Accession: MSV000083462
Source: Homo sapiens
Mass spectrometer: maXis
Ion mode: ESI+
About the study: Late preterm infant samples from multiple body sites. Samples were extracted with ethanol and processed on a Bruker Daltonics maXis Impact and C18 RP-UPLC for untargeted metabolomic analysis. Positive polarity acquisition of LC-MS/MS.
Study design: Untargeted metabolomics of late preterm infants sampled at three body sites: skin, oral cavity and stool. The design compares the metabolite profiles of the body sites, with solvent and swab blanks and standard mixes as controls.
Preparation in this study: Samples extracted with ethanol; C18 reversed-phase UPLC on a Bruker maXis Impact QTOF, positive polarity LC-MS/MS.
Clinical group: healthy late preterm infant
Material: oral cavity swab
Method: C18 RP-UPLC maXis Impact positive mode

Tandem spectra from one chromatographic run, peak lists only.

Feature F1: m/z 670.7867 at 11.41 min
strong (>30%): 667.4600 667.7944 668.1293 668.4633
medium (5-30%): 668.7975
weak (<5%): 669.1320

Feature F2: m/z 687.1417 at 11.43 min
strong (>30%): 687.1420
medium (5-30%): 409.2666 438.2918 447.2948 621.4225 679.4637 685.4365
weak (<5%): 115.0753 117.0923 175.1341 186.1240 313.1993 331.2119 380.2484 389.2525 438.7976 445.2771 467.3117 467.8142 496.3340 496.8344 503.3197 505.3359 525.3568 525.8602 561.3583 563.3759 667.7947

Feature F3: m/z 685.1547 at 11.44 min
strong (>30%): 115.0755 117.0916 157.1230 175.1341 186.1252 331.2114 380.2481 389.2549 409.2686 409.7716 438.2912 438.7948 445.2768 447.2965 448.2913 466.3060 467.3102 467.8138 496.3344 503.3190 505.3373 525.3508 554.3658 561.3688 563.3767 619.4073 621.4224 679.4636

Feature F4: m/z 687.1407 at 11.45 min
strong (>30%): 687.1422
medium (5-30%): 389.2520 438.2897 447.2921 496.3294 563.3799 621.4222 679.4657
weak (<5%): 117.0917 175.1342 186.1243 313.1975 351.2250 380.2478 380.7469 409.2696 409.7699 438.7888 445.2795 448.2972 467.3105 467.8142 496.8333 503.3216 505.3367 564.3813 680.4656 685.4399

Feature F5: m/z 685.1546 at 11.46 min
strong (>30%): 115.0763 117.0918 157.1215 175.1344 313.2020 331.2094 351.2270 371.2401 380.2468 389.2528 409.2692 409.7716 438.2907 438.7919 445.2777 447.2939 448.2983 466.3035 467.3124 496.3322 496.8381 505.3355 525.3534 563.3752 621.4207 622.4233 679.4638
medium (5-30%): 233.1748

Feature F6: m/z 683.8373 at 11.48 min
strong (>30%): 115.0768 117.0915 175.1326 186.1251 380.2482 389.2517 409.2695 438.2884 438.7935 447.2952 467.3127 467.8131 496.3314 505.3367 525.3554 563.3790 621.4210 679.4625 680.4647
medium (5-30%): 87.0461 157.1239 313.2002 371.2416 380.7500 409.7685 554.3735 564.3822 622.4238

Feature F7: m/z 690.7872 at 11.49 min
strong (>30%): 687.1431 687.4766 687.8116
medium (5-30%): 686.8061 688.1446 688.4775

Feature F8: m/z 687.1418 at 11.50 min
strong (>30%): 687.1424
medium (5-30%): 438.2904 447.2937 467.3128 505.3376 679.4626
weak (<5%): 117.0923 175.1333 186.1257 233.1752 313.2013 351.2278 371.2408 380.2497 380.7510 389.2509 409.2685 409.7728 438.7922 467.8154 496.3325 496.8341 525.3527 525.8534 554.3746 563.3775 621.4208 680.4658

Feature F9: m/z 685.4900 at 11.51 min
strong (>30%): 117.0919 157.1055 157.1217 175.1331 186.1248 233.1764 313.2016 351.2279 380.2480 389.2522 409.2702 438.2902 438.7894 447.2943 467.3102 467.8157 496.3313 496.8358 505.3366 525.3535 554.3756 563.3790 621.4218 622.4304 679.4644
medium (5-30%): 331.2099 525.8571 680.4664

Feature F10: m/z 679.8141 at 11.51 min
strong (>30%): 117.0918 157.1035 157.1232 175.1345 186.1245 233.1766 337.1045 365.1377 380.2481 389.2512 409.2701 409.7699 438.2914 438.7928 447.2956 467.3117 467.8091 496.3326 505.3364 525.3557 563.3792 621.4239 676.7919 677.1250 677.4562
medium (5-30%): 115.0767 371.2428 380.7518

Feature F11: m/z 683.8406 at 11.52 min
strong (>30%): 117.0919 175.1344 186.1238 371.2410 380.2488 389.2518 409.2694 438.2894 438.7919 447.2945 467.3119 467.8153 496.3337 496.8347 505.3368 525.3518 563.3793 621.4197 679.4626
medium (5-30%): 157.1052 157.1214 233.1755 313.2001 351.2280 380.7496 564.3813 622.4235 680.4691

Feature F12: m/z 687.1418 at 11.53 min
strong (>30%): 687.1423
medium (5-30%): 438.2896 467.3120 679.4646
weak (<5%): 117.0914 157.1043 175.1343 186.1254 351.2267 371.2411 380.2479 389.2518 409.2686 409.7715 438.7909 447.2947 448.2971 467.8118 496.3332 496.8357 505.3369 525.3552 525.8549 554.3734 554.8731 563.3797 621.4211 680.4675

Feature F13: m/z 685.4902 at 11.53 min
strong (>30%): 117.0918 175.1336 186.1238 233.1751 313.2003 351.2274 380.2474 389.2521 409.2682 409.7708 438.2895 438.7910 447.2939 467.3103 467.8130 496.3332 496.8337 505.3362 525.3539 554.3751 563.3788 621.4202 679.4642 680.4652
medium (5-30%): 157.1042 157.1213 371.2423 622.4240

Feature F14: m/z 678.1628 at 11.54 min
strong (>30%): 117.0924 157.1055 157.1230 175.1341 186.1245 233.1757 337.1068 342.2200 351.2266 365.1369 380.2466 389.2524 409.2692 409.7709 438.2895 438.7928 447.2952 467.3113 496.3325 496.8321 505.3373 525.3569 525.8539 554.3765 563.3799 621.4212
medium (5-30%): 371.2411 380.7505

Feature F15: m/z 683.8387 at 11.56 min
strong (>30%): 117.0918 175.1333 186.1251 313.2003 351.2270 371.2439 380.2477 389.2525 409.2693 409.7717 438.2902 438.7930 447.2947 467.3112 467.8142 496.3342 496.8346 505.3374 525.3539 525.8563 554.3773 563.3797 621.4213 679.4645 680.4667
medium (5-30%): 157.1042 331.2102 564.3841

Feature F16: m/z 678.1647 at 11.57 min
strong (>30%): 99.0817 117.0914 157.1046 157.1225 175.1333 186.1263 233.1772 313.2014 337.1061 351.2285 365.1386 380.2478 380.7479 389.2519 409.2693 409.7719 438.2902 438.7949 447.2952 467.3106 467.8133 496.3313 496.8351 505.3369 525.3542 554.3734 563.3823 621.4240

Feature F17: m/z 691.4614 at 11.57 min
strong (>30%): 687.8102 688.1451 688.4811
medium (5-30%): 687.1418 687.4778 688.8148 691.4662
weak (<5%): 99.0816 174.0713 203.0937 209.0320 232.1147 247.0495 249.0657 261.1373 307.1059 365.1485 389.2479 423.1933 481.2322 505.3396 539.2755 563.3786 597.3120 621.4241 679.4634 680.4692 689.1505

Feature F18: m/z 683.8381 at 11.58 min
strong (>30%): 117.0919 175.1339 186.1257 233.1756 313.2008 351.2278 380.2483 389.2526 409.2685 409.7714 438.2898 438.7923 447.2945 467.3116 467.8148 496.3323 496.8341 505.3372 525.3533 525.8536 554.3746 563.3801 621.4203 679.4627 680.4699
medium (5-30%): 371.2424 448.2982 506.3429

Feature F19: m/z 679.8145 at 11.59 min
strong (>30%): 99.0811 117.0916 157.1042 157.1230 175.1326 186.1254 233.1759 313.1997 351.2261 365.1360 371.2430 380.2486 389.2532 409.2703 409.7720 438.2909 438.7932 447.2938 467.3135 467.8145 496.3300 496.8346 505.3376 525.3547 563.3801 621.4216
medium (5-30%): 331.2086 448.2969

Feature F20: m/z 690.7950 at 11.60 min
strong (>30%): 687.1425 687.4767 687.8102
medium (5-30%): 686.8085 688.1454 688.4795
weak (<5%): 688.8140

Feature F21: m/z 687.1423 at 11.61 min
strong (>30%): 687.1418
weak (<5%): 117.0918 175.1335 186.1252 313.1988 351.2264 371.2424 380.2474 389.2519 409.2687 409.7690 438.2895 438.7928 447.2944 467.3101 467.8126 496.3330 496.8339 505.3368 525.3544 525.8531 554.3749 554.8756 563.3784 621.4225 622.4229 679.4620 680.4669

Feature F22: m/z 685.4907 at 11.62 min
strong (>30%): 117.0918 175.1337 186.1250 233.1765 313.2004 351.2264 380.2464 380.7495 389.2532 409.2690 409.7703 438.2905 438.7932 447.2947 467.3120 467.8134 496.3320 496.8353 505.3373 525.3542 554.3773 563.3785 621.4218 679.4643 680.4686
medium (5-30%): 157.1051 331.2106 525.8563

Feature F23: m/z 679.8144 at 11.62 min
strong (>30%): 117.0919 157.1228 175.1341 186.1246 233.1752 313.1992 351.2271 365.1375 380.2487 389.2528 409.2690 438.2891 438.7922 447.2942 467.3120 496.3352 505.3381 525.3546 563.3782 621.4220
medium (5-30%): 115.0758 157.1035 331.2112 371.2423 409.7700 467.8148 496.8359 554.3712

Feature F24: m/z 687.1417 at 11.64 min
strong (>30%): 687.1420
weak (<5%): 117.0918 157.1039 175.1340 186.1255 313.1989 351.2264 380.2480 380.7489 389.2522 409.2686 409.7709 438.2894 438.7920 447.2947 467.3119 467.8129 496.3322 496.8341 505.3364 525.3544 525.8582 554.3759 563.3790 621.4220 622.4245 679.4645 680.4666

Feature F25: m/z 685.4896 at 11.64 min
strong (>30%): 117.0921 175.1335 186.1242 380.2477 389.2530 409.2678 409.7693 438.2897 438.7921 447.2938 467.3109 467.8143 496.3332 496.8333 505.3362 525.3543 554.3756 563.3770 621.4223 622.4254 679.4634 680.4672
medium (5-30%): 157.1053 233.1753 313.1998 331.2109 351.2257 525.8555

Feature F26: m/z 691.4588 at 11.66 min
strong (>30%): 687.8092 688.1445 688.4804
medium (5-30%): 687.1423 687.4741 688.8129 691.4618
weak (<5%): 117.0932 203.0938 232.1154 249.0566 261.1367 307.1043 423.1917 447.2914 505.3382 563.3749 621.4233 655.3561 679.4626

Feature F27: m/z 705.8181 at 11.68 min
strong (>30%): 365.1382 705.8177
medium (5-30%): 366.1431 387.2393 389.2528 409.2679 437.2809 438.2886 505.3375 686.8102 687.1370 687.4778
weak (<5%): 115.0759 117.0909 157.1035 174.0699 262.1338 290.1550 379.2354 447.2889 466.2952 496.3326 503.3164 525.3514 553.3770 563.3895 621.4203 679.4728

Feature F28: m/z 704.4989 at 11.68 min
strong (>30%): 365.1382 438.2891 467.3160 686.8063 687.1367
medium (5-30%): 99.0794 115.0771 117.0909 157.1104 175.1350 186.1225 203.0936 290.1588 366.1331 387.2341 389.2530 437.2821 438.7925 445.2827 447.2958 505.3373 554.3758 563.3824 612.4161 621.4306 677.4415 679.4611 687.4746

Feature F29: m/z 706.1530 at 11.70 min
strong (>30%): 706.1523
medium (5-30%): 117.0903 365.1380 438.2866 445.2764 447.2950 505.3378 525.3510 686.8037 687.1407 687.4755 687.8051
weak (<5%): 115.0752 232.1130 366.1437 379.2440 380.2479 387.2363 389.2503 409.2678 437.7850 496.3379 503.3238 524.3464 561.3615 563.3809 621.4211 679.4612

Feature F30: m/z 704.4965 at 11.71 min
strong (>30%): 117.0917 365.1369 445.2817 467.3104 621.4237 686.8046 687.1404
medium (5-30%): 115.0750 175.1322 331.2130 351.2272 379.2396 380.2462 387.2335 389.2498 408.2639 409.2653 438.2888 447.2945 466.3066 496.3335 503.3201 505.3380 561.3693 563.3766 583.3953 619.4001 679.4599

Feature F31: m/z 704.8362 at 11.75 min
strong (>30%): 115.0764 117.0922 175.1346 365.1373 380.2491 389.2526 409.2674 409.7708 438.2884 445.2770 447.2939 467.3104 496.3330 503.3222 505.3319 621.4207 679.4637 686.8056 687.1396
medium (5-30%): 99.0802 186.1259 313.1994 379.2416 387.2384 467.8194 525.3570 525.8613 563.3795

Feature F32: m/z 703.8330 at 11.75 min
strong (>30%): 115.0764 117.0921 175.1335 233.1749 244.1668 331.2090 351.2252 365.1372 380.2519 380.7514 389.2488 409.2726 438.2908 438.7913 445.2794 447.2947 466.3038 467.3110 467.8129 496.3376 503.3215 505.3359 525.3545 554.3744 561.3619 563.3780 621.4189 679.4658

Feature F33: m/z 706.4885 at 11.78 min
strong (>30%): 706.4890
medium (5-30%): 365.1358 467.3123
weak (<5%): 115.0756 117.0921 175.1332 233.1740 313.2013 366.1395 380.2473 389.2519 409.2695 438.2923 438.7926 447.2950 467.8126 496.3335 505.3334 525.3518 525.8533 554.3767 563.3807 621.4198 679.4632 680.4695 686.8018 687.1387 687.4781

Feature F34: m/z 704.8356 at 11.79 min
strong (>30%): 115.0766 117.0914 157.1230 175.1333 186.1243 233.1757 351.2259 365.1367 380.2465 389.2524 409.2685 409.7729 438.2905 438.7915 447.2934 467.3104 467.8127 496.3332 496.8325 503.3170 505.3366 525.3503 525.8586 554.3720 563.3795 621.4199 679.4626
medium (5-30%): 331.2099

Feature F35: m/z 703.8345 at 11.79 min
strong (>30%): 99.0817 115.0768 117.0913 175.1327 233.1756 365.1380 380.2473 389.2533 409.2693 409.7715 438.2878 447.2958 467.3125 496.3347 496.8331 505.3397 525.3521 554.3763 563.3782 621.4230 679.4655 680.4642
medium (5-30%): 157.1229 313.1975 351.2292 438.7931 466.3018 583.3957

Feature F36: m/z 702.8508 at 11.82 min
strong (>30%): 117.0912 175.1332 186.1236 233.1776 313.1994 351.2263 371.2415 380.2475 389.2524 409.2679 409.7725 438.2898 438.7924 447.2951 467.3089 467.8114 496.3335 496.8359 505.3379 506.3414 525.3528 525.8574 554.3738 554.8752 563.3784 621.4222 679.4615 680.4659

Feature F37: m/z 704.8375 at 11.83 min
strong (>30%): 117.0916 175.1337 186.1250 351.2265 365.1362 380.2445 389.2529 409.2703 409.7709 438.2891 438.7912 447.2948 467.3116 467.8097 496.3346 496.8371 505.3351 525.3518 525.8585 554.3788 563.3768 621.4199 679.4637 680.4644
medium (5-30%): 233.1748 371.2398 448.2975 622.4275

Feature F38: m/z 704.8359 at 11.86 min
strong (>30%): 117.0918 157.1229 175.1334 186.1260 215.1444 313.1994 365.1366 380.2465 389.2529 409.2675 409.7695 438.2910 438.7919 447.2938 467.3104 467.8117 496.3331 496.8378 505.3381 525.3531 525.8549 554.3743 563.3791 583.3923 621.4218 679.4619
medium (5-30%): 233.1736 506.3369

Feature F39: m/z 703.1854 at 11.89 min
strong (>30%): 117.0916 157.1233 175.1329 186.1248 233.1761 313.1995 351.2281 371.2414 380.2473 389.2520 409.2686 409.7703 438.2889 438.7919 447.2941 467.3102 467.8115 496.3333 496.8339 505.3352 525.3517 525.8552 554.3729 563.3786 621.4196 679.4617
medium (5-30%): 583.3940 680.4669

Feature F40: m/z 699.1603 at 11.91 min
strong (>30%): 117.0916 157.1226 175.1329 233.1745 351.2257 380.2479 389.2523 409.2696 409.7708 438.2881 438.7898 447.2955 467.3113 496.3312 505.3356 525.3523 554.3758 563.3796 621.4205 679.4621
medium (5-30%): 157.1045 186.1258 313.1991 331.2092 371.2427 467.8140 496.8334 525.8527

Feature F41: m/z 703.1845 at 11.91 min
strong (>30%): 117.0914 175.1335 186.1247 233.1752 351.2249 380.2473 389.2523 409.2686 409.7687 438.2906 438.7911 447.2945 467.3096 467.8130 496.3314 496.8351 505.3357 525.3537 554.3732 563.3782 621.4202 679.4632 680.4675
medium (5-30%): 157.1238 313.1996 331.2090 371.2422 525.8536

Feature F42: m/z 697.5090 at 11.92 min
strong (>30%): 117.0919 157.1229 175.1335 186.1246 233.1759 313.2014 351.2270 380.2490 389.2517 409.2692 409.7725 438.2879 438.7914 447.2940 467.3134 467.8146 496.3345 496.8339 505.3340 525.3518 525.8551 554.3736 563.3760 621.4230 679.4614
medium (5-30%): 108.0871 380.7473 554.8762

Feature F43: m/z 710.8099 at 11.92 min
strong (>30%): 707.1569 707.4913
medium (5-30%): 706.8214 707.8269 708.1600
weak (<5%): 365.1364 706.4833 710.8147

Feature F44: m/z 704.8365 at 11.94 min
strong (>30%): 117.0919 175.1334 186.1246 380.2472 389.2508 409.2682 409.7695 438.2893 438.7893 447.2937 467.3105 467.8109 496.3308 496.8324 505.3357 525.3511 525.8553 554.3713 563.3773 621.4200 679.4612
medium (5-30%): 99.0809 157.1039 313.1996 351.2263 371.2416 583.3936 680.4636

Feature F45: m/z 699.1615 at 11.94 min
strong (>30%): 99.0806 117.0919 175.1337 186.1244 233.1747 313.2002 351.2257 371.2404 380.2466 389.2518 409.2679 409.7693 438.2897 438.7900 447.2946 467.3103 467.8112 496.3321 496.8333 505.3373 525.3544 554.3724 563.3790 621.4188 679.4634
medium (5-30%): 157.1208 331.2091 525.8533

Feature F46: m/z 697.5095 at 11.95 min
strong (>30%): 117.0914 157.1031 175.1334 186.1260 233.1754 313.2001 351.2250 380.2483 389.2511 409.2693 409.7682 438.2917 438.7937 447.2939 467.3126 467.8135 496.3333 496.8337 505.3348 525.3523 554.3703 563.3774 621.4218 679.4601
medium (5-30%): 157.1229 371.2421 448.2961 612.4197

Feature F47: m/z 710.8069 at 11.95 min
strong (>30%): 707.1572 707.4901
medium (5-30%): 365.1361 706.8229 707.8274 708.1583
weak (<5%): 706.4834 708.4954 710.8163

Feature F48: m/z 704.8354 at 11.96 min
strong (>30%): 117.0915 175.1337 186.1247 313.2003 351.2256 380.2470 389.2515 409.2678 409.7692 438.2888 438.7896 447.2936 467.3099 467.8138 496.3304 496.8316 505.3358 525.3540 525.8542 554.3722 554.8776 563.3776 583.3951 621.4186 679.4636 680.4655
medium (5-30%): 157.1048 506.3388

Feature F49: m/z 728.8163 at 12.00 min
strong (>30%): 706.1525 706.4867 706.8215 707.1545 725.1603 725.4969 725.8331
medium (5-30%): 707.4857 726.1654 726.5010
weak (<5%): 174.0713 203.0925 249.0618 261.1316 290.1559 685.4427 706.0630 707.8233 717.4585 724.8138 726.8294 727.1716

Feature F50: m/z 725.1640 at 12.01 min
strong (>30%): 706.1517 706.4877 706.8216 725.1613
medium (5-30%): 117.0916 175.1319 409.2661 445.2775 447.2917 467.3098 467.8095 685.4407 707.1546
weak (<5%): 115.0778 379.2419 389.2551 408.2600 437.2877 438.2911 495.3215 496.3316 503.3192 505.3272 554.3798 561.3657 677.4435 679.4690 707.4872

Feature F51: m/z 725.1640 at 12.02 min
strong (>30%): 706.1542 706.4874 706.8209 725.1622
medium (5-30%): 115.0768 447.2920 496.3291 707.1576
weak (<5%): 117.0899 175.1319 186.1241 232.1125 290.1590 313.2004 437.2801 438.7900 445.2752 467.3060 495.3172 503.3228 505.3310 513.3104 524.3444 525.3503 554.3716 554.8750 561.3679 679.4622
